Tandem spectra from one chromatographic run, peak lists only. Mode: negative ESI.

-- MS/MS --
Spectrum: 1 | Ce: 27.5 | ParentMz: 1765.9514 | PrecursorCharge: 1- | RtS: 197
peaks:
  125.5041 / 369
  126.5755 / 340
  127.2790 / 377
  140.1806 / 394
  196.3792 / 573
  259.4703 / 736
  326.3802 / 496
  328.5332 / 525
  513.7089 / 614
  1605.9388 / 999

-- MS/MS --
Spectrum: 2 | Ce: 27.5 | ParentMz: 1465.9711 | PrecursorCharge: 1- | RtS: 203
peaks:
  166.8704 / 345
  260.1797 / 381
  270.0267 / 356
  309.9334 / 441
  512.8721 / 345
  1117.3964 / 418
  1285.9353 / 855
  1305.9417 / 999

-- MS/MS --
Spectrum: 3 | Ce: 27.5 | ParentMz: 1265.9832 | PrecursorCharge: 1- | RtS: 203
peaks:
  91.9757 / 999
  114.8632 / 110
  119.0748 / 122
  162.0413 / 130
  202.7968 / 144
  207.9638 / 129
  224.0558 / 130
  237.8548 / 140
  305.9137 / 162
  484.5831 / 146
  520.0127 / 163
  684.4957 / 148
  1105.9719 / 163

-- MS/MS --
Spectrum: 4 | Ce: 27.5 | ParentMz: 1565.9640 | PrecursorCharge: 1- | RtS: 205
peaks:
  109.7356 / 146
  136.9203 / 160
  170.4323 / 180
  176.3763 / 180
  206.4721 / 211
  268.7066 / 197
  399.0733 / 252
  485.2206 / 244
  629.3494 / 258
  759.9295 / 315
  863.4290 / 294
  1205.9606 / 436
  1280.7314 / 313
  1305.9606 / 359
  1385.9448 / 673
  1405.9476 / 999

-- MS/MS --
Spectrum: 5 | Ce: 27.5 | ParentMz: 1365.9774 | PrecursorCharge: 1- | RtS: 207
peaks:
  110.9847 / 384
  201.1255 / 406
  341.6526 / 426
  403.6662 / 406
  498.4654 / 365
  520.8837 / 358
  836.1631 / 454
  849.6181 / 465
  896.9786 / 531
  929.9278 / 473
  1205.9602 / 999

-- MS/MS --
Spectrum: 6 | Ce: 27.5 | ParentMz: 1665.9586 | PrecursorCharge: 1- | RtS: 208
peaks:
  121.1911 / 285
  155.3613 / 352
  164.9428 / 318
  189.2113 / 428
  195.7029 / 371
  223.8560 / 431
  246.5564 / 395
  347.9640 / 499
  447.4557 / 497
  476.1674 / 492
  605.9599 / 545
  779.9466 / 652
  1285.9740 / 660
  1346.9316 / 594
  1405.9662 / 999
  1505.9299 / 773

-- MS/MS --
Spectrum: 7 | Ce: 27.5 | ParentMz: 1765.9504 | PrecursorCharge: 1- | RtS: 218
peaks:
  141.6292 / 457
  156.0950 / 495
  158.7542 / 406
  325.2480 / 659
  355.2560 / 652
  438.3194 / 687
  926.9749 / 836
  1127.4590 / 818
  1405.9390 / 999

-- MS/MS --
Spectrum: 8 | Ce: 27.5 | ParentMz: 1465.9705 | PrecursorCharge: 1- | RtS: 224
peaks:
  142.9943 / 190
  400.1762 / 204
  518.7361 / 210
  529.2971 / 205
  808.8814 / 262
  844.0986 / 239
  1036.4010 / 258
  1105.9678 / 396
  1205.9663 / 519
  1285.9392 / 360
  1305.9539 / 999

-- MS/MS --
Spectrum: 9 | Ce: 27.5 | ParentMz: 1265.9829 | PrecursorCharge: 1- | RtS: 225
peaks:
  91.9718 / 550
  91.9781 / 999
  354.9134 / 269
  402.3464 / 235
  510.1916 / 283
  656.0978 / 283
  1105.9631 / 631

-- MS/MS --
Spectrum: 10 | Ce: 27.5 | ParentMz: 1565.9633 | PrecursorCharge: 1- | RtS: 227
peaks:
  113.5283 / 100
  142.9935 / 136
  143.2738 / 94
  187.8224 / 108
  294.9730 / 164
  389.3682 / 143
  439.6430 / 149
  518.3580 / 138
  549.6144 / 146
  943.9330 / 204
  1205.9491 / 346
  1281.4760 / 255
  1305.9541 / 433
  1385.9465 / 464
  1405.9351 / 999

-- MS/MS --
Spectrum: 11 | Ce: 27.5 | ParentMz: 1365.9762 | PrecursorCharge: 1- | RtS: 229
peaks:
  243.0081 / 379
  308.3179 / 421
  315.9815 / 379
  321.8193 / 400
  438.3845 / 435
  1001.2076 / 534
  1096.2605 / 421
  1185.9664 / 596
  1205.9622 / 999

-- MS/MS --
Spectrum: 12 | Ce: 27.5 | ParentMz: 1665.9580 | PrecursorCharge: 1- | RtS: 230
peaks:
  196.0933 / 266
  207.3136 / 265
  271.5729 / 297
  377.6092 / 281
  451.0990 / 300
  479.5019 / 327
  514.3926 / 344
  659.4009 / 405
  847.5554 / 399
  1305.9716 / 558
  1405.9257 / 592
  1485.9336 / 555
  1505.9586 / 999

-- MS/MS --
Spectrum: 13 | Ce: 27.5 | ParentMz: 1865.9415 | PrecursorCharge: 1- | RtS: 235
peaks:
  130.7670 / 461
  133.4482 / 510
  167.7266 / 529
  203.5282 / 629
  231.5287 / 581
  233.4539 / 779
  238.3317 / 653
  354.7731 / 646
  502.3185 / 793
  513.9514 / 836
  870.5370 / 950
  1316.4691 / 999

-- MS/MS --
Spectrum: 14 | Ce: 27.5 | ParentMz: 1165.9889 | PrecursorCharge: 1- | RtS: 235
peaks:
  91.9763 / 999
  112.0074 / 142
  128.9572 / 128
  151.1377 / 142
  576.3992 / 164
  634.6741 / 167
  1005.9713 / 170

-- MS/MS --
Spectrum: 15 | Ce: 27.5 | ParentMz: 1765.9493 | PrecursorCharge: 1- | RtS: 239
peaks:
  131.8389 / 245
  132.1067 / 326
  186.2503 / 311
  193.4666 / 328
  193.5916 / 403
  242.9854 / 794
  278.7997 / 428
  321.8754 / 400
  1405.9430 / 913
  1505.9542 / 999
  1605.9360 / 876

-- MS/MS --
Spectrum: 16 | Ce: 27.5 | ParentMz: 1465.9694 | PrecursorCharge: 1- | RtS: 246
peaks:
  245.9184 / 141
  734.7428 / 181
  743.9521 / 183
  927.8897 / 174
  934.4859 / 168
  1205.9603 / 536
  1208.5565 / 166
  1221.7582 / 181
  1285.9431 / 538
  1305.9553 / 999

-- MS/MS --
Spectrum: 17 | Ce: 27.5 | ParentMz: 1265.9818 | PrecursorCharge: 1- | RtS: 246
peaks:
  91.9735 / 999
  91.9798 / 351
  126.1383 / 210
  234.8186 / 205
  404.4069 / 195
  442.9254 / 192
  893.9551 / 255
  1105.9694 / 614
  1198.9349 / 222

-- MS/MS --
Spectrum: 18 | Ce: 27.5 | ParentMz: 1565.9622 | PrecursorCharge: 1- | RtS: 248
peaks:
  117.1002 / 63
  158.7547 / 84
  186.8830 / 85
  193.1063 / 97
  242.9872 / 102
  245.9180 / 142
  693.1152 / 135
  1205.9739 / 356
  1285.9458 / 229
  1305.9574 / 312
  1363.5339 / 150
  1365.9218 / 162
  1385.5677 / 171
  1385.9376 / 397
  1405.9468 / 999

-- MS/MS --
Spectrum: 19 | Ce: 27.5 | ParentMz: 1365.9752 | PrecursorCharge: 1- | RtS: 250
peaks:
  154.8789 / 174
  181.1319 / 182
  238.9911 / 203
  443.1246 / 228
  739.1806 / 251
  1005.9789 / 289
  1185.9730 / 490
  1205.9695 / 999
  1340.1046 / 248

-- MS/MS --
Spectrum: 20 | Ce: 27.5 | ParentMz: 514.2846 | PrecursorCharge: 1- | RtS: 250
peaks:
  55.5462 / 55
  58.3462 / 55
  60.5034 / 49
  61.4531 / 58
  63.8740 / 50
  72.4141 / 51
  77.5563 / 59
  89.6435 / 66
  91.9750 / 149
  306.5363 / 67
  428.8241 / 72
  514.2836 / 999

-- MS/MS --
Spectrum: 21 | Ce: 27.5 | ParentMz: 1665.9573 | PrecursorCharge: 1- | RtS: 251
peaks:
  136.5188 / 161
  146.5279 / 173
  174.1674 / 187
  196.8273 / 187
  279.1238 / 225
  297.6809 / 199
  362.3831 / 220
  404.6643 / 261
  505.2130 / 239
  915.1447 / 266
  943.9432 / 322
  1041.5897 / 301
  1225.6058 / 293
  1291.8434 / 297
  1305.9595 / 519
  1367.7032 / 293
  1385.9426 / 315
  1405.9385 / 492
  1485.9561 / 549
  1505.9485 / 999

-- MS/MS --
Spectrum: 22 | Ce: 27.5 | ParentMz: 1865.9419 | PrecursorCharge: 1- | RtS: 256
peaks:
  135.1582 / 369
  144.6974 / 387
  179.5061 / 430
  229.7800 / 492
  245.1232 / 474
  317.3502 / 503
  356.1703 / 504
  426.3423 / 567
  428.5960 / 557
  478.7202 / 619
  596.0573 / 633
  867.8691 / 767
  1207.3423 / 704
  1605.9415 / 999
  1707.7662 / 821

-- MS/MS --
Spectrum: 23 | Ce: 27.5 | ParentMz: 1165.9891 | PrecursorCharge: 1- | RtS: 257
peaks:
  91.9725 / 999
  91.9786 / 560
  130.9201 / 303
  139.8364 / 283
  349.2281 / 300
  395.1669 / 342
  483.4167 / 302
  552.6097 / 328
  566.0371 / 349
  985.9567 / 425
  1005.9716 / 801
  1073.0980 / 374

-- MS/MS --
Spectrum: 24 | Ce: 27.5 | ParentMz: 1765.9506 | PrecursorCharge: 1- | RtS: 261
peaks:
  146.0134 / 228
  256.3765 / 252
  261.4455 / 261
  352.2891 / 316
  413.8360 / 347
  722.5427 / 434
  1385.9392 / 669
  1405.9623 / 714
  1505.9496 / 693
  1605.9498 / 999

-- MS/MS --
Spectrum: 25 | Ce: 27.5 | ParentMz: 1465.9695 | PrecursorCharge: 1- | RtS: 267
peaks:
  128.8824 / 114
  242.9857 / 117
  262.2812 / 110
  264.8416 / 113
  366.9217 / 117
  379.9557 / 128
  648.8718 / 136
  843.9414 / 152
  1105.9794 / 233
  1185.9825 / 193
  1205.9612 / 346
  1285.9456 / 429
  1305.9543 / 999

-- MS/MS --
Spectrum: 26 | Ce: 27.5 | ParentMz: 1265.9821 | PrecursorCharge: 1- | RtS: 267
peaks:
  91.9754 / 999
  577.7009 / 163
  1005.9612 / 263
  1035.9098 / 157
  1085.9570 / 312
  1105.9636 / 910
  1258.0342 / 224

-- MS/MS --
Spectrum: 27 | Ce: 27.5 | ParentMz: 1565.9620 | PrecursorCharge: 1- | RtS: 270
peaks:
  142.9936 / 134
  156.3290 / 82
  163.0001 / 86
  198.8366 / 101
  232.5312 / 93
  242.9861 / 150
  243.2630 / 88
  245.9167 / 117
  329.9395 / 113
  354.0014 / 104
  421.6711 / 117
  482.3373 / 126
  1193.9480 / 184
  1205.9680 / 367
  1285.9362 / 264
  1305.9573 / 593
  1385.9652 / 553
  1405.9438 / 999

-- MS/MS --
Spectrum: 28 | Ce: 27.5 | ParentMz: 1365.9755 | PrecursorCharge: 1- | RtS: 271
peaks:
  153.8036 / 225
  182.9946 / 262
  357.2712 / 225
  1105.9565 / 331
  1185.9520 / 769
  1205.9578 / 999

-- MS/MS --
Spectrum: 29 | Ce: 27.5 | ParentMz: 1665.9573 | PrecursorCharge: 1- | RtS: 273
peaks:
  117.6294 / 144
  120.7816 / 148
  142.8137 / 159
  224.3867 / 189
  242.9883 / 230
  272.8646 / 189
  444.2330 / 241
  514.4352 / 293
  558.6201 / 234
  1305.9478 / 523
  1365.9486 / 360
  1385.9598 / 348
  1405.9592 / 999
  1505.9393 / 738
  1519.3447 / 291

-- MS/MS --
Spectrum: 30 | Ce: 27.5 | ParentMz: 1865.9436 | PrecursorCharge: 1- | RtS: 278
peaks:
  132.3688 / 308
  193.4513 / 411
  210.9953 / 437
  262.9104 / 479
  328.0481 / 501
  558.7304 / 541
  640.9153 / 563
  698.8122 / 633
  1505.9380 / 999

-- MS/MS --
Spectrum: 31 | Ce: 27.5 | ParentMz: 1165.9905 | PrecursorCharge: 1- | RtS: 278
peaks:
  91.9766 / 999
  95.8084 / 161
  96.3876 / 161
  98.7797 / 158
  103.4209 / 161
  104.0493 / 148
  1005.9541 / 319

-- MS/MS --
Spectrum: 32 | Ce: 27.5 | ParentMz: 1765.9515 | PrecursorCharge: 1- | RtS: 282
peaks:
  140.3126 / 225
  163.9874 / 239
  212.2449 / 290
  249.3856 / 372
  267.0219 / 300
  286.3580 / 279
  456.4723 / 332
  501.4016 / 333
  1385.9584 / 585
  1405.9585 / 964
  1505.9553 / 550
  1605.9302 / 999

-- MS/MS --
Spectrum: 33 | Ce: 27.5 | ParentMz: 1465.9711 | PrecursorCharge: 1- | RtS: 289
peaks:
  116.1062 / 142
  150.9707 / 163
  190.9011 / 155
  206.2013 / 177
  245.9187 / 187
  250.9131 / 164
  353.8131 / 191
  766.6298 / 177
  843.9390 / 211
  916.5290 / 215
  1001.5459 / 233
  1105.9705 / 322
  1205.9741 / 289
  1285.9417 / 420
  1305.9491 / 999

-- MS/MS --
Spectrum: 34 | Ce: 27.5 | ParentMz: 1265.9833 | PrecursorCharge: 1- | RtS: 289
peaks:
  91.9719 / 556
  91.9783 / 794
  257.7603 / 211
  1105.9600 / 999

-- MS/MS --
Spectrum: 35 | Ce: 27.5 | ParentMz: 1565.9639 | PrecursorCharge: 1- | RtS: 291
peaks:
  140.0754 / 81
  181.5720 / 87
  205.1821 / 94
  237.5468 / 94
  280.0161 / 118
  288.9535 / 113
  300.2827 / 128
  381.0201 / 114
  621.9991 / 131
  797.0292 / 153
  1205.9672 / 433
  1285.9653 / 228
  1305.9644 / 433
  1385.9535 / 223
  1405.9515 / 999

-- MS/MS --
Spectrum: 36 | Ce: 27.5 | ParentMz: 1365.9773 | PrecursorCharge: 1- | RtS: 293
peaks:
  112.0080 / 259
  134.0725 / 271
  139.1506 / 256
  165.0343 / 269
  291.9285 / 310
  425.7081 / 275
  673.3745 / 313
  832.1866 / 299
  1105.9590 / 380
  1185.9496 / 381
  1205.9532 / 999

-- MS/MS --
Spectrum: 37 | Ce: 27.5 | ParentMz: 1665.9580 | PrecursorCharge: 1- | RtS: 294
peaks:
  127.3064 / 173
  139.6733 / 189
  288.2046 / 328
  334.8809 / 329
  378.9406 / 303
  440.2625 / 358
  498.3462 / 344
  529.5359 / 370
  723.8754 / 365
  854.3602 / 353
  1305.9574 / 913
  1405.9587 / 999
  1485.9368 / 590
  1505.9448 / 972

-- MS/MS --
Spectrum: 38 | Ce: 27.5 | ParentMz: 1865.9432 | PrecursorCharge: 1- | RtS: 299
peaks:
  144.6712 / 403
  236.3457 / 780
  352.4701 / 623
  487.3157 / 765
  530.2340 / 714
  989.7083 / 824
  1029.9357 / 872
  1605.9597 / 999

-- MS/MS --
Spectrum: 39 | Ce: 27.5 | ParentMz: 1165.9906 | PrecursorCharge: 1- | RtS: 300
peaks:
  91.9755 / 999
  93.1277 / 305
  135.1797 / 409
  140.0325 / 335
  266.8578 / 370
  580.0687 / 373
  682.0045 / 376
  816.8056 / 427
  1005.9852 / 521
  1054.2472 / 397

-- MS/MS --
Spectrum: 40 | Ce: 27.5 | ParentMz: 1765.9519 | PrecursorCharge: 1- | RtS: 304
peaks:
  132.1411 / 270
  150.2563 / 381
  196.8831 / 422
  444.0783 / 599
  548.0032 / 479
  826.6758 / 587
  1405.9491 / 636
  1505.9446 / 987
  1569.8829 / 573
  1605.9169 / 999

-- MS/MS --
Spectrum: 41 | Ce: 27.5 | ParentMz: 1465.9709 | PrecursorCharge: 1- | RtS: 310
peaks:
  142.9942 / 170
  873.2703 / 212
  1185.9771 / 219
  1205.9640 / 419
  1265.9532 / 300
  1285.9281 / 393
  1305.9569 / 999

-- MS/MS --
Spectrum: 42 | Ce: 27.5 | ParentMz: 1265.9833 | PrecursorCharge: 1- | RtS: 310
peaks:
  91.9726 / 999
  91.9789 / 493
  117.9284 / 223
  743.9527 / 271
  1005.9659 / 278
  1085.9525 / 363
  1105.9648 / 744

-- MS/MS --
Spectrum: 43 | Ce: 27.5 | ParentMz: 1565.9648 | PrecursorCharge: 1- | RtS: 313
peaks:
  169.1635 / 94
  184.7243 / 102
  229.0044 / 124
  242.9865 / 143
  245.9169 / 153
  664.5764 / 149
  1019.4164 / 174
  1205.9620 / 405
  1285.9269 / 254
  1305.9669 / 472
  1385.9469 / 465
  1405.9474 / 999

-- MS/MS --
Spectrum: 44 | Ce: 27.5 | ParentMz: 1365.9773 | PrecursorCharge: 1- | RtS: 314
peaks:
  125.0377 / 231
  160.1547 / 252
  320.6956 / 236
  394.1816 / 259
  399.7276 / 255
  434.1190 / 252
  644.2112 / 286
  1185.9453 / 488
  1205.9691 / 999

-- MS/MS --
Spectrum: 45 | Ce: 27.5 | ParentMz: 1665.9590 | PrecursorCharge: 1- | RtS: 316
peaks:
  119.9621 / 239
  141.4487 / 219
  163.0003 / 273
  195.1485 / 273
  202.8997 / 264
  231.8771 / 279
  242.9859 / 374
  264.8764 / 303
  297.3255 / 292
  303.0387 / 290
  305.6114 / 291
  305.8559 / 324
  323.1204 / 306
  396.4203 / 352
  420.0687 / 380
  577.8887 / 413
  609.1738 / 405
  701.0112 / 363
  1305.9623 / 595
  1405.9451 / 979
  1485.9321 / 722
  1505.9425 / 999

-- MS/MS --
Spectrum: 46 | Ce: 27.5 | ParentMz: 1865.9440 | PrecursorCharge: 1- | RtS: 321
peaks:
  165.6006 / 475
  202.8497 / 520
  213.2152 / 532
  213.5900 / 606
  231.0424 / 744
  247.4914 / 609
  325.8211 / 660
  358.5873 / 788
  1051.1274 / 999

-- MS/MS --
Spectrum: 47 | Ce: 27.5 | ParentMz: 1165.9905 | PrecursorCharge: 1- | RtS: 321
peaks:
  91.9776 / 999
  94.0306 / 232
  155.9270 / 240
  216.0506 / 240
  275.2519 / 217
  711.6592 / 266

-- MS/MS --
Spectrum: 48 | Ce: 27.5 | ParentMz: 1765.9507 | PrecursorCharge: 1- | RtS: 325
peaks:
  142.9942 / 360
  249.5243 / 511
  267.3523 / 581
  295.5631 / 538
  311.8893 / 600
  351.4846 / 637
  380.0892 / 637
  403.5884 / 656
  440.3872 / 598
  739.8357 / 707
  1405.9601 / 999

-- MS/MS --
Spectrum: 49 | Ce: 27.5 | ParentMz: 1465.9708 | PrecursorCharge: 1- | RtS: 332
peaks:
  142.9938 / 356
  789.1230 / 283
  1205.9603 / 586
  1285.9470 / 686
  1305.9509 / 999

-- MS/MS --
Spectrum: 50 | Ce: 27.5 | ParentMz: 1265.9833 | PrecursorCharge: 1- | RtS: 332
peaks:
  91.9766 / 999
  329.1134 / 155
  817.3977 / 172
  1105.9779 / 335

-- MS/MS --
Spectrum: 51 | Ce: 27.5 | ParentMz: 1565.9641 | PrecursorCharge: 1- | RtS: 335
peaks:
  112.9869 / 146
  118.0426 / 98
  119.4396 / 95
  130.4989 / 129
  144.6796 / 115
  168.2269 / 142
  184.2086 / 132
  189.1254 / 134
  488.3278 / 193
  551.1270 / 192
  839.8544 / 210
  1205.9635 / 529
  1285.9248 / 232
  1305.9619 / 622
  1385.9481 / 452
  1405.9427 / 999

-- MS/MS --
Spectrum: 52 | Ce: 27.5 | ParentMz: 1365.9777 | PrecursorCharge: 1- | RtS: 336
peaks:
  148.9439 / 247
  291.3461 / 264
  519.1624 / 243
  1185.9563 / 421
  1205.9626 / 999

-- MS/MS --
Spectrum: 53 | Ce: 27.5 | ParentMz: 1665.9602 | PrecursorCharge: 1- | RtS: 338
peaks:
  120.5754 / 189
  146.9255 / 186
  194.6730 / 285
  255.8410 / 238
  256.4125 / 241
  265.5294 / 238
  290.5787 / 281
  323.2154 / 271
  385.8311 / 343
  464.7765 / 306
  473.9092 / 314
  587.9071 / 318
  1305.9664 / 491
  1385.9229 / 492
  1405.9464 / 835
  1484.3873 / 375
  1505.9415 / 999

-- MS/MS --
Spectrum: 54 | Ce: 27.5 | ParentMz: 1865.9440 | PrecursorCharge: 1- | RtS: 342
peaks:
  152.3207 / 346
  154.1349 / 443
  157.7725 / 390
  188.8593 / 431
  222.1844 / 469
  299.0498 / 536
  386.2603 / 567
  409.0604 / 609
  1022.7554 / 680
  1505.9421 / 999

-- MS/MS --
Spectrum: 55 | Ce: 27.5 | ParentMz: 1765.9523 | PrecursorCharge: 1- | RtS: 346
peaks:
  129.4141 / 235
  129.7662 / 232
  145.9273 / 299
  152.6210 / 288
  187.0724 / 331
  242.9852 / 541
  309.4968 / 437
  368.0194 / 392
  457.2351 / 433
  743.5174 / 533
  943.9345 / 597
  1054.4045 / 526
  1405.9426 / 735
  1505.9347 / 989
  1585.9338 / 661
  1605.9333 / 999
  1712.4669 / 641

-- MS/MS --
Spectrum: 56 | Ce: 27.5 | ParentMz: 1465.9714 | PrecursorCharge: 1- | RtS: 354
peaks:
  118.0575 / 183
  119.0171 / 180
  121.0869 / 184
  480.7686 / 240
  535.4448 / 199
  670.6923 / 207
  671.6606 / 233
  1180.5254 / 240
  1265.9285 / 276
  1285.9327 / 383
  1305.9539 / 999

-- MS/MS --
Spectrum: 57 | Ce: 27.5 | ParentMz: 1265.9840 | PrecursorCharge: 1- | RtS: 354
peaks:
  91.9752 / 999
  160.0025 / 151
  202.7726 / 174
  417.4992 / 171
  436.8847 / 155
  483.9506 / 150
  579.0239 / 175
  652.7952 / 180
  747.7093 / 187
  1105.9565 / 290

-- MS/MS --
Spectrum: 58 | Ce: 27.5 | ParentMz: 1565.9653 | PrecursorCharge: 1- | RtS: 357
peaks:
  111.1296 / 117
  129.9350 / 132
  366.2751 / 233
  464.2793 / 249
  653.4490 / 288
  772.5461 / 226
  1077.8751 / 250
  1305.9650 / 625
  1385.9520 / 595
  1405.9539 / 999

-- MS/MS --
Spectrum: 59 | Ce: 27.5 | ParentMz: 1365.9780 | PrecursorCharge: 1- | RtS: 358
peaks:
  197.8015 / 808
  248.1682 / 742
  391.4113 / 878
  810.1765 / 864
  998.4050 / 906
  1205.9550 / 999

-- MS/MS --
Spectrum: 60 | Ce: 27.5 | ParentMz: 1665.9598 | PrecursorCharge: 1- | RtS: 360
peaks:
  170.7857 / 172
  200.6370 / 208
  231.6457 / 222
  237.8741 / 220
  275.5856 / 251
  278.0504 / 233
  355.1342 / 252
  821.9467 / 364
  918.7850 / 371
  1025.5245 / 296
  1485.9272 / 720
  1505.9475 / 999

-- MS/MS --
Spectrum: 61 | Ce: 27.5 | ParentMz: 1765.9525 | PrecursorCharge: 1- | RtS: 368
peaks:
  125.3925 / 269
  161.0692 / 290
  220.5893 / 386
  241.5600 / 360
  241.8519 / 336
  242.4916 / 368
  564.2486 / 504
  943.0608 / 618
  1095.2285 / 530
  1328.0920 / 612
  1405.9420 / 879
  1505.9310 / 999
  1538.4579 / 613

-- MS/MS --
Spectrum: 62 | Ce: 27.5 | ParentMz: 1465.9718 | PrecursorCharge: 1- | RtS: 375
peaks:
  151.1398 / 343
  356.7220 / 338
  475.2928 / 312
  1045.3387 / 374
  1285.9318 / 460
  1305.9579 / 999

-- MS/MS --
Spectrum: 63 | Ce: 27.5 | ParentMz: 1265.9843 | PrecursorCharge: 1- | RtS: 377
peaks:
  91.9774 / 999
  136.1074 / 209
  473.0276 / 198
  526.7959 / 245
  775.6887 / 220
  956.7911 / 236
  1027.6538 / 261
  1092.0909 / 249
  1105.9658 / 312

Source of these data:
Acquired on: Thermo Q Exactive Orbitrap
Run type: blank
Dataset: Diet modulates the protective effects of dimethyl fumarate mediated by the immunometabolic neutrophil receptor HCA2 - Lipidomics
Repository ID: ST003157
